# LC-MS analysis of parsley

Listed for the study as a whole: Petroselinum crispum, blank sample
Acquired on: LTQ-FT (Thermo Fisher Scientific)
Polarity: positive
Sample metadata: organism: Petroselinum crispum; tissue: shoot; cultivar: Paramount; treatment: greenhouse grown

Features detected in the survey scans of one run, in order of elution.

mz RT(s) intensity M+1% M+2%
430.301 2568 1.7e5 - -
503.307 2568 1.2e5 - -
490.227 2568 5.0e4 - -
293.140 2568 3.0e4 - -
407.224 2568 2.6e4 - -
443.189 2572 1.4e5 - -
653.282 2572 1.1e5 - -
385.186 2572 9.6e4 - -
425.093 2572 9.5e4 - -
612.249 2572 8.7e4 - -
202.090 2572 4.3e4 - -
717.261 2572 2.9e4 - -
594.162 2572 2.9e4 - -
498.252 2572 2.1e4 - -
519.313 2572 1.6e4 - -
413.108 2576 2.0e5 29 -
527.228 2576 1.9e5 - -
390.176 2576 1.2e5 - -
339.107 2576 9.7e4 - -
249.060 2576 5.8e4 - -
842.234 2576 4.8e4 - -
463.216 2576 4.5e4 - -
307.128 2576 4.0e4 - -
341.137 2576 2.9e4 - -
290.086 2576 2.3e4 - -
561.312 2581 9.0e4 - -
462.273 2581 8.6e4 - -
586.248 2581 6.2e4 - -
651.253 2581 4.5e4 - -
606.371 2581 3.4e4 - -
472.144 2581 3.0e4 - -
507.240 2581 2.6e4 - -
356.135 2581 2.3e4 - -
452.215 2581 2.0e4 - -
433.165 2581 1.5e4 - -
715.380 2581 1.0e4 - -
449.238 2585 2.1e5 18 -
460.275 2585 1.9e5 - -
287.185 2585 1.1e5 - -
551.103 2585 1.1e5 25 -
892.343 2585 9.2e4 43 -
896.376 2585 7.6e4 - -
700.173 2585 5.7e4 - -
467.249 2585 4.0e4 - -
722.345 2585 3.6e4 - -
498.185 2585 3.6e4 - -
295.102 2588 1.1e5 - -
591.358 2588 9.8e4 - -
513.255 2588 5.7e4 - -
565.156 2588 4.2e4 - -
265.143 2588 3.3e4 - -
373.222 2588 1.5e4 - -
283.154 2592 9.9e4 11 -
445.207 2592 9.3e4 - -
942.454 2592 5.6e4 - -
562.213 2592 5.0e4 - -
370.186 2592 4.3e4 - -
438.234 2592 3.4e4 - -
313.164 2595 3.1e4 - -
501.174 2595 2.5e4 - -
606.241 2599 5.2e4 - -
404.155 2605 1.8e5 - -
411.129 2605 1.1e5 - -
341.138 2605 9.3e4 - -
530.182 2605 7.0e4 - -
366.212 2605 5.0e4 - -
699.381 2605 3.4e4 - -
386.144 2605 3.4e4 - -
395.191 2610 9.2e4 - -
660.344 2610 8.2e4 - -
537.327 2610 7.0e4 - -
406.243 2610 6.2e4 - -
412.218 2610 6.2e4 - -
339.092 2610 3.1e4 - -
427.197 2610 2.4e4 - -
541.357 2610 2.3e4 - -
643.318 2614 2.1e5 33 -
541.209 2614 2.0e5 - -
309.173 2614 1.1e5 - -
441.233 2614 6.9e4 - -
464.176 2614 5.6e4 - -
455.226 2614 2.8e4 - -
540.345 2614 1.9e4 - -
444.280 2619 2.0e5 25 -
540.244 2619 1.5e5 - -
638.230 2619 1.3e5 - -
616.261 2619 1.2e5 - -
547.334 2619 9.7e4 - -
546.313 2619 8.6e4 - -
861.433 2619 7.7e4 42 -
321.079 2619 7.4e4 - -
374.128 2619 6.5e4 - -
421.203 2619 6.5e4 - -
858.383 2619 5.8e4 - -
463.217 2619 5.7e4 - -
876.443 2619 5.3e4 - -
289.092 2619 4.2e4 - -
653.283 2619 4.0e4 - -
348.129 2619 3.1e4 - -
571.255 2623 2.0e5 - -
515.288 2623 1.4e5 - -
641.171 2623 8.3e4 - -
450.196 2623 7.8e4 - -
433.170 2623 7.2e4 - -
555.281 2623 5.8e4 - -
595.168 2623 5.5e4 - -
859.421 2623 4.8e4 - -
387.202 2623 4.0e4 - -
878.463 2623 4.0e4 - -
476.177 2623 3.9e4 - -
627.321 2623 3.6e4 - -
679.351 2623 3.2e4 - -
578.357 2627 1.9e5 30 -
425.092 2627 7.5e4 - -
614.265 2627 4.0e4 - -
639.155 2630 1.8e5 35 -
436.217 2630 8.0e4 - -
401.181 2630 3.9e4 - -
474.327 2634 1.9e5 22 -
370.186 2634 1.7e5 - -
473.202 2634 9.9e4 - -
506.298 2634 7.7e4 - -
574.250 2634 5.0e4 - -
451.251 2634 4.9e4 - -
198.185 2634 1.7e4 - -
482.259 2638 8.6e4 - -
549.146 2638 4.6e4 - -
446.357 2638 1.7e4 - -
434.275 2638 1.4e4 - -
322.165 2641 2.1e5 19 -
492.208 2641 1.9e5 - -
475.217 2641 1.1e5 19 -
457.243 2641 5.4e4 - -
542.258 2641 4.5e4 - -
615.267 2641 2.2e4 - -
349.204 2641 1.3e4 - -
501.231 2644 1.1e5 - -
592.224 2644 1.0e5 - -
433.112 2644 4.8e4 36 -
363.180 2644 4.4e4 - -
267.086 2644 4.1e4 - -
525.232 2644 3.6e4 - -
757.216 2644 3.5e4 - -
369.190 2644 2.6e4 - -
947.449 2644 2.4e4 - -
638.228 2646 1.9e5 27 -
586.249 2646 9.0e4 - -
514.150 2646 3.1e4 - -
609.145 2646 2.4e4 - -
415.159 2649 3.2e4 - -
455.131 2649 2.9e4 - -
462.234 2649 2.7e4 - -
392.286 2649 1.6e4 - -
399.165 2652 9.0e4 - -
538.229 2652 8.2e4 42 -
685.402 2652 5.7e4 - -
439.158 2652 2.9e4 - -
402.271 2652 1.4e4 - -
392.292 2652 1.2e4 - -
339.107 2656 6.7e4 - -
225.097 2656 6.2e4 - -
380.191 2656 6.2e4 - -
395.190 2656 4.7e4 - -
249.061 2656 2.7e4 - -
395.074 2656 1.3e4 - -
592.333 2661 1.2e5 - -
699.264 2661 8.6e4 52 -
509.222 2661 6.8e4 - -
435.129 2661 5.8e4 - -
346.186 2661 4.9e4 - -
627.319 2661 3.5e4 - -
387.165 2661 3.0e4 - -
480.246 2661 2.8e4 - -
529.268 2665 1.7e5 31 -
362.109 2665 1.4e5 - -
585.234 2665 1.4e5 - -
456.180 2665 1.0e5 - -
539.342 2665 8.9e4 28 -
476.178 2665 2.5e4 - -
615.281 2670 1.9e5 - -
622.383 2670 1.7e5 - -
611.162 2670 1.6e5 - -
667.150 2670 1.2e5 - -
666.389 2670 1.1e5 - -
423.129 2670 1.0e5 - -
559.314 2670 9.5e4 - -
637.139 2670 4.9e4 - -
556.371 2670 2.0e4 - -
425.016 2670 1.5e4 - -
207.101 2674 1.5e5 - -
593.183 2674 3.0e4 - -
727.209 2678 1.9e5 40 -
711.287 2678 8.6e4 44 -
1065.276 2678 5.2e4 - -
554.354 2678 3.1e4 - -
446.201 2678 2.8e4 - -
947.425 2678 2.5e4 - -
511.313 2678 2.2e4 - -
416.267 2681 1.8e5 - -
371.209 2681 1.7e5 18 -
